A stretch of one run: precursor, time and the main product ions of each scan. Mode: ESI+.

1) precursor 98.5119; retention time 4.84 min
(46.976 10) / (55.934 37) / (57.935 17) / (67.951 12) / (68.952 72)
(77.989 11) / (85.004 16) / (86.004 22) / (87.005 100) / (90.947 34)
(95.009 57) / (96.009 79) / (97.011 13)

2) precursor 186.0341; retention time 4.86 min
(78.998 5) / (97.007 36) / (102.997 8) / (107.958 6) / (121.008 13)
(123.991 5) / (124.989 8) / (134.975 8) / (139.018 28) / (143.980 9)
(145.007 13) / (154.990 5) / (155.970 5) / (162.034 6) / (163.018 31)
(164.030 6) / (164.978 5) / (181.029 100)

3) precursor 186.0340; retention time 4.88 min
(78.997 5) / (97.007 56) / (101.018 7) / (102.998 7) / (116.964 5)
(121.008 14) / (123.991 7) / (124.991 5) / (134.976 7) / (139.018 38)
(143.980 11) / (144.023 5) / (144.987 6) / (145.007 23) / (162.034 13)
(163.018 31) / (164.030 7) / (181.029 100)

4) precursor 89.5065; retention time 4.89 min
(55.934 57) / (67.951 14) / (68.952 53) / (74.997 9) / (77.957 8)
(86.006 8) / (86.963 20) / (87.004 100) / (87.923 9) / (88.004 11)

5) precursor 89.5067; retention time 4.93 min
(55.935 14) / (68.952 23) / (74.880 7) / (86.007 13) / (87.004 100)

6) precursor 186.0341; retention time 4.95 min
(78.997 8) / (97.007 62) / (102.997 15) / (116.963 12) / (120.023 7)
(121.007 12) / (125.970 6) / (134.975 7) / (139.018 37) / (143.980 12)
(144.987 8) / (145.008 29) / (162.033 8) / (163.018 34) / (164.029 10)
(164.978 9) / (181.029 100) / (182.032 9)

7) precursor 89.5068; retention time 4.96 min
(55.934 45) / (57.935 26) / (65.039 20) / (68.952 83) / (72.939 14)
(86.963 14) / (87.005 100)

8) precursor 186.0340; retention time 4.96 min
(97.008 48) / (101.019 5) / (102.997 14) / (107.959 12) / (108.957 4)
(111.081 5) / (121.007 15) / (123.992 6) / (133.975 4) / (137.039 6)
(139.019 42) / (141.074 5) / (145.008 12) / (145.985 9) / (162.035 5)
(163.017 35) / (164.027 8) / (181.029 100)

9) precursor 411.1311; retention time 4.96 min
(61.010 5) / (95.085 6) / (109.101 5) / (134.956 33) / (134.989 5)
(152.967 20) / (195.921 5) / (196.917 13) / (253.086 5) / (271.100 5)
(274.933 5) / (291.124 9) / (333.118 29) / (334.121 8) / (351.128 100)
(352.131 19) / (353.124 8) / (369.204 5)

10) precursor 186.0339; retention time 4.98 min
(97.007 42) / (102.998 6) / (108.958 6) / (121.008 7) / (123.991 8)
(125.970 7) / (134.974 11) / (137.039 5) / (139.018 38) / (143.979 11)
(144.024 5) / (145.007 18) / (145.986 5) / (162.034 11) / (163.018 36)
(164.030 7) / (164.978 6) / (181.028 100)

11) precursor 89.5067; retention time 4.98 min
(53.938 6) / (55.934 37) / (57.935 18) / (68.952 21) / (77.999 7)
(86.007 8) / (86.962 9) / (87.004 100)

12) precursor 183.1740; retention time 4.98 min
(90.948 9) / (95.084 13) / (97.007 24) / (108.959 12) / (114.986 32)
(116.909 9) / (116.965 12) / (123.991 100) / (125.059 12) / (134.921 7)
(137.029 21) / (139.017 12) / (144.988 95) / (150.950 9) / (151.963 7)
(153.993 35) / (162.033 11) / (167.954 7)

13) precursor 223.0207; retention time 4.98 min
(97.007 16) / (101.018 11) / (116.966 12) / (119.979 11) / (121.008 17)
(139.019 51) / (143.979 17) / (145.008 22) / (150.951 16) / (154.908 14)
(158.977 13) / (163.018 24) / (164.951 11) / (174.987 18) / (181.029 100)
(182.032 10) / (198.985 15) / (223.020 18)

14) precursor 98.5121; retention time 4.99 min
(55.934 13) / (56.973 12) / (57.069 12) / (57.935 18) / (58.029 14)
(68.953 48) / (87.004 65) / (88.951 14) / (89.999 15) / (90.948 48)
(94.011 21) / (95.020 14) / (96.009 100) / (97.004 13)

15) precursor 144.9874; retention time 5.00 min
(46.996 7) / (61.011 6) / (62.018 18) / (97.007 100) / (99.003 7)
(101.016 7) / (106.980 6) / (108.959 13) / (116.909 8) / (117.973 6)
(120.023 6) / (121.007 12) / (123.992 17) / (127.989 7) / (134.920 9)
(134.975 10) / (139.018 70) / (141.014 8)

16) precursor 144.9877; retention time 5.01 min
(46.995 13) / (97.008 100) / (99.003 6) / (100.075 7) / (102.997 17)
(114.987 9) / (115.978 5) / (116.910 8) / (120.024 5) / (121.008 11)
(122.022 5) / (123.991 28) / (127.988 8) / (131.975 5) / (134.919 9)
(137.041 5) / (139.018 51) / (141.014 10)

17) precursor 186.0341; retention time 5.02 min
(97.008 100) / (102.997 12) / (108.959 11) / (121.008 18) / (124.990 10)
(131.973 11) / (134.974 13) / (137.039 8) / (139.018 50) / (143.981 14)
(144.987 7) / (145.007 39) / (145.985 11) / (154.992 8) / (163.018 60)
(164.981 8) / (181.029 76) / (182.033 7)

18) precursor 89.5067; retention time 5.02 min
(53.939 8) / (55.935 28) / (57.935 11) / (67.952 7) / (68.952 44)
(84.002 5) / (85.001 5) / (85.961 6) / (86.009 13) / (87.004 100)

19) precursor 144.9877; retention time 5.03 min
(62.017 8) / (78.996 8) / (88.969 9) / (90.948 9) / (97.007 100)
(99.005 7) / (100.075 13) / (102.996 17) / (104.991 8) / (105.982 10)
(108.957 21) / (111.024 12) / (120.021 6) / (121.007 18) / (122.993 7)
(123.991 28) / (134.919 12) / (139.018 70)

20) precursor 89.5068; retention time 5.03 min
(55.044 7) / (55.934 28) / (57.935 7) / (60.083 8) / (67.952 10)
(68.952 26) / (84.009 8) / (86.006 7) / (87.004 100) / (88.004 12)

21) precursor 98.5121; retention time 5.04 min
(55.934 31) / (56.964 40) / (58.029 68) / (67.951 12) / (68.952 95)
(75.946 10) / (86.004 17) / (86.961 20) / (87.004 100) / (87.033 13)
(90.948 28) / (94.002 12) / (94.013 16) / (95.008 46) / (96.009 56)

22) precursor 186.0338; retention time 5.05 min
(97.008 91) / (101.017 11) / (102.997 11) / (107.053 7) / (115.017 6)
(120.022 7) / (121.008 10) / (123.991 8) / (124.990 7) / (134.974 6)
(139.019 42) / (141.073 9) / (145.008 22) / (162.033 6) / (163.018 36)
(164.029 6) / (181.028 100) / (182.033 7)

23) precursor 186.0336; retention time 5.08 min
(97.008 78) / (101.017 10) / (102.997 11) / (107.053 16) / (120.023 7)
(121.007 24) / (123.992 7) / (134.974 8) / (137.038 9) / (139.018 51)
(143.980 15) / (145.008 39) / (162.034 15) / (163.018 64) / (164.028 8)
(164.982 9) / (181.029 100) / (181.986 8)

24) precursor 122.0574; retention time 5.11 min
(55.934 16) / (61.029 15) / (88.024 8) / (88.991 7) / (90.002 7)
(90.948 14) / (93.072 7) / (95.008 23) / (96.995 7) / (97.009 21)
(98.976 8) / (99.007 8) / (99.950 7) / (105.047 7) / (108.959 100)
(113.964 7) / (115.004 7) / (117.959 56)

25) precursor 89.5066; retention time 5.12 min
(54.034 8) / (55.934 85) / (68.952 43) / (72.995 12) / (86.007 9)
(86.963 9) / (87.004 100) / (88.005 7)

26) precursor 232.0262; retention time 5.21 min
(90.947 25) / (100.075 42) / (108.960 42) / (130.964 14) / (132.959 66)
(146.973 14) / (148.972 35) / (150.969 81) / (151.071 29) / (166.983 30)
(168.980 22) / (191.972 18) / (192.961 42) / (207.984 13) / (208.977 16)
(209.981 20) / (210.973 100) / (232.027 36)

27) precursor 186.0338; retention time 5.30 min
(90.948 6) / (97.008 57) / (98.059 12) / (100.075 11) / (101.018 13)
(102.997 11) / (119.028 7) / (120.023 6) / (121.008 22) / (139.018 42)
(144.022 6) / (145.008 34) / (145.046 21) / (154.907 7) / (162.034 17)
(163.018 45) / (181.028 100) / (182.032 8)

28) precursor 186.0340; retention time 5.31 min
(86.963 5) / (97.008 60) / (100.076 12) / (102.996 11) / (108.958 7)
(121.006 11) / (134.975 6) / (137.040 8) / (139.019 32) / (145.008 24)
(145.047 24) / (162.035 5) / (163.018 41) / (164.030 5) / (164.984 13)
(181.029 100) / (182.035 5) / (186.035 5)

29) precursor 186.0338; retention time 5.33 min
(97.008 76) / (99.002 4) / (100.075 11) / (101.018 11) / (102.996 10)
(121.008 11) / (134.975 7) / (137.037 6) / (139.019 34) / (145.008 29)
(145.046 11) / (145.988 5) / (154.907 5) / (163.018 34) / (164.028 5)
(181.029 100) / (181.988 5) / (186.034 6)

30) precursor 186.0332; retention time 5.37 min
(97.008 42) / (100.076 7) / (101.017 7) / (102.997 8) / (121.008 10)
(123.990 3) / (134.975 5) / (137.039 8) / (139.019 31) / (145.008 23)
(145.047 5) / (163.019 35) / (164.029 5) / (164.983 7) / (166.041 3)
(181.029 100) / (181.987 3) / (182.034 6)

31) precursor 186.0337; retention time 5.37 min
(79.021 4) / (97.008 56) / (102.997 12) / (107.053 4) / (116.963 3)
(121.008 16) / (137.037 4) / (138.030 7) / (139.020 13) / (143.980 5)
(144.024 5) / (145.008 16) / (145.046 10) / (162.034 6) / (163.019 27)
(164.985 4) / (181.029 100) / (182.035 6)

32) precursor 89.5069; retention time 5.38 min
(55.934 33) / (56.965 8) / (57.934 16) / (58.079 10) / (68.951 52)
(77.958 16) / (86.006 9) / (86.965 8) / (87.004 100)

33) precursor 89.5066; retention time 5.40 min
(53.939 16) / (55.934 97) / (57.936 21) / (68.951 46) / (77.958 35)
(84.002 21) / (86.934 13) / (86.963 10) / (87.004 100) / (87.065 16)

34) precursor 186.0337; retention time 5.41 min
(78.997 11) / (97.008 64) / (100.076 5) / (102.997 9) / (121.007 16)
(123.992 5) / (134.974 5) / (139.018 47) / (143.978 6) / (145.008 19)
(145.046 7) / (155.971 5) / (162.035 11) / (163.018 31) / (164.028 8)
(164.984 4) / (181.028 100) / (186.034 5)

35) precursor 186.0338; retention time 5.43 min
(97.008 52) / (101.018 4) / (102.997 11) / (120.024 4) / (121.008 13)
(126.969 5) / (134.974 6) / (137.038 7) / (139.019 36) / (143.979 5)
(144.988 8) / (145.008 29) / (162.034 9) / (163.019 42) / (164.029 7)
(181.029 100) / (182.032 5) / (186.034 6)

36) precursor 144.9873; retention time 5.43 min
(44.980 6) / (62.019 6) / (91.053 7) / (97.008 94) / (99.003 22)
(100.075 8) / (102.997 16) / (106.980 6) / (108.958 12) / (114.986 11)
(121.007 10) / (122.019 6) / (123.991 9) / (125.962 8) / (134.920 6)
(134.976 7) / (139.019 100) / (141.014 9)

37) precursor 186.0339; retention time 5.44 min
(97.007 54) / (99.005 5) / (101.017 11) / (102.998 8) / (108.959 7)
(120.022 5) / (121.007 19) / (131.975 5) / (134.974 7) / (137.038 10)
(139.018 55) / (145.008 35) / (162.034 17) / (163.018 53) / (164.029 8)
(164.979 5) / (181.029 100) / (182.032 9)

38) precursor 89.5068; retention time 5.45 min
(55.934 34) / (57.935 11) / (67.951 7) / (68.952 29) / (72.938 12)
(77.957 8) / (86.963 7) / (87.004 100)

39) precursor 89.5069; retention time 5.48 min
(44.980 8) / (55.934 46) / (56.934 7) / (57.934 19) / (68.953 75)
(72.938 8) / (77.957 22) / (77.999 19) / (86.007 25) / (86.963 15)
(87.004 100)

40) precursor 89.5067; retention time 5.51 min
(55.934 56) / (56.934 11) / (56.965 7) / (68.952 45) / (85.947 7)
(87.004 100)

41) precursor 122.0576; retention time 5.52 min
(55.935 14) / (69.035 6) / (90.948 25) / (91.053 7) / (94.012 7)
(95.009 12) / (96.995 13) / (97.008 31) / (99.947 8) / (102.019 8)
(104.014 11) / (108.958 100) / (111.022 7) / (112.058 9) / (113.965 6)
(117.959 85) / (118.024 8) / (120.023 8)

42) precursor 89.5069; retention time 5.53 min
(55.934 23) / (55.944 10) / (68.952 36) / (73.946 5) / (78.000 6)
(86.007 7) / (86.961 14) / (87.004 100)

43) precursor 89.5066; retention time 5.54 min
(53.038 7) / (55.935 29) / (68.953 75) / (78.000 9) / (79.017 9)
(85.003 8) / (87.004 100)

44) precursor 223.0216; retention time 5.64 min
(97.006 21) / (102.996 18) / (114.054 15) / (119.978 18) / (121.007 24)
(134.956 20) / (137.032 20) / (139.017 43) / (144.989 17) / (145.008 21)
(158.977 13) / (163.018 32) / (174.983 18) / (177.092 22) / (181.028 100)
(198.985 24) / (204.045 15) / (223.022 17)

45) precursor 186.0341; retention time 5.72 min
(97.008 60) / (101.018 6) / (102.997 8) / (121.007 12) / (123.992 6)
(126.969 6) / (134.975 5) / (137.039 9) / (139.018 30) / (143.979 7)
(144.023 5) / (145.007 29) / (146.018 5) / (162.034 13) / (163.018 37)
(164.028 5) / (164.982 6) / (181.029 100)

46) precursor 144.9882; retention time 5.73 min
(86.002 7) / (86.059 10) / (90.948 8) / (97.008 100) / (99.003 17)
(100.076 17) / (102.997 30) / (106.979 8) / (108.958 12) / (109.012 5)
(114.986 5) / (116.958 5) / (120.026 19) / (121.008 22) / (123.992 27)
(131.973 7) / (139.017 96) / (141.014 12)

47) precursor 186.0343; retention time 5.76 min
(90.947 6) / (97.008 78) / (102.997 18) / (108.958 9) / (121.008 19)
(131.975 8) / (134.975 8) / (137.039 7) / (139.018 41) / (141.982 5)
(143.979 5) / (145.008 38) / (154.992 6) / (162.035 7) / (163.018 47)
(164.985 10) / (181.029 100) / (182.031 7)

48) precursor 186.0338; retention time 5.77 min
(78.996 11) / (97.007 70) / (101.018 4) / (102.997 12) / (115.017 4)
(119.028 6) / (121.007 19) / (131.973 5) / (134.974 6) / (137.036 5)
(139.018 41) / (145.007 36) / (146.019 6) / (162.034 8) / (163.017 41)
(164.029 10) / (164.982 6) / (181.028 100)

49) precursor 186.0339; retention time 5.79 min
(78.997 5) / (97.007 62) / (101.018 11) / (102.997 5) / (115.018 5)
(119.028 5) / (121.008 16) / (134.975 10) / (137.040 8) / (139.018 54)
(141.013 5) / (145.007 37) / (162.035 8) / (163.018 30) / (164.030 8)
(164.986 5) / (181.028 100) / (182.034 8)

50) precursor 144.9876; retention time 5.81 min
(86.059 7) / (88.968 6) / (90.947 7) / (97.007 100) / (100.076 8)
(102.996 6) / (108.960 8) / (111.023 11) / (115.019 10) / (116.909 5)
(120.024 5) / (121.007 21) / (123.991 14) / (126.969 10) / (127.988 5)
(134.919 6) / (137.038 8) / (139.019 74)

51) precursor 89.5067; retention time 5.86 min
(53.938 8) / (55.934 58) / (56.934 8) / (67.951 13) / (68.952 29)
(85.003 7) / (85.961 10) / (86.007 13) / (86.963 9) / (87.004 100)
(87.040 10) / (87.081 8) / (88.006 10)

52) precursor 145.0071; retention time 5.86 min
(62.019 7) / (79.003 5) / (80.992 5) / (86.060 7) / (88.968 5)
(97.007 100) / (99.003 7) / (100.077 10) / (105.976 5) / (108.957 6)
(119.049 6) / (120.022 14) / (121.007 12) / (122.019 8) / (123.990 10)
(131.001 9) / (139.018 88) / (141.012 5)

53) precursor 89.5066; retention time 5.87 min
(55.934 34) / (57.935 8) / (67.951 8) / (68.953 59) / (77.998 8)
(86.005 12) / (86.963 6) / (87.004 100) / (88.003 8)

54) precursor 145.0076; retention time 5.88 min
(62.018 7) / (78.998 6) / (97.007 100) / (99.003 7) / (102.997 17)
(105.042 6) / (115.975 5) / (117.015 5) / (119.027 6) / (120.023 10)
(121.008 14) / (122.019 8) / (123.043 7) / (123.991 12) / (134.917 9)
(139.018 95) / (140.022 7) / (141.014 10)

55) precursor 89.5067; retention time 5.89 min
(55.934 56) / (55.943 8) / (67.952 18) / (68.952 35) / (72.936 7)
(78.000 6) / (87.004 100)

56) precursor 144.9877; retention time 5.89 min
(55.934 6) / (97.007 100) / (99.003 17) / (100.075 19) / (102.999 14)
(106.991 5) / (108.957 10) / (111.956 5) / (116.909 7) / (120.025 8)
(121.006 21) / (122.996 5) / (123.929 5) / (123.991 17) / (127.988 8)
(133.976 5) / (139.018 73) / (141.014 10)

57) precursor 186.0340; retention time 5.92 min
(55.901 7) / (78.996 6) / (97.008 82) / (101.019 8) / (102.997 10)
(121.008 10) / (125.969 5) / (137.040 7) / (139.019 40) / (141.013 6)
(145.007 26) / (154.906 4) / (162.035 8) / (163.018 37) / (164.030 9)
(181.029 100) / (181.988 4) / (182.031 5)

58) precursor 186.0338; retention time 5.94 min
(90.948 5) / (97.007 60) / (101.018 5) / (102.997 11) / (111.022 5)
(120.024 6) / (121.006 8) / (126.968 7) / (127.955 4) / (139.018 48)
(144.023 5) / (145.007 35) / (162.034 15) / (163.018 51) / (164.030 10)
(164.986 5) / (181.029 100) / (182.035 5)

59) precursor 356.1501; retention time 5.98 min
(113.976 26) / (132.958 33) / (142.954 22) / (150.968 53) / (151.021 22)
(152.927 26) / (155.974 30) / (173.985 40) / (183.175 22) / (195.919 29)
(196.919 100) / (214.929 33) / (255.103 27) / (291.125 35) / (309.136 33)
(314.143 27) / (315.126 35) / (333.133 38)

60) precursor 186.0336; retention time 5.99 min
(78.997 11) / (90.948 5) / (97.008 53) / (101.018 11) / (102.997 12)
(120.022 5) / (121.008 13) / (139.018 48) / (143.979 10) / (145.008 30)
(145.985 6) / (154.906 6) / (162.035 13) / (163.018 44) / (163.976 5)
(164.983 9) / (181.028 100) / (186.033 5)

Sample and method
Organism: Stereospermum acuminatissimum
Study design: Dereplication of iridoid-type compounds in an extract of Stereospermum acuminatissimum using GNPS molecular networking.
Project: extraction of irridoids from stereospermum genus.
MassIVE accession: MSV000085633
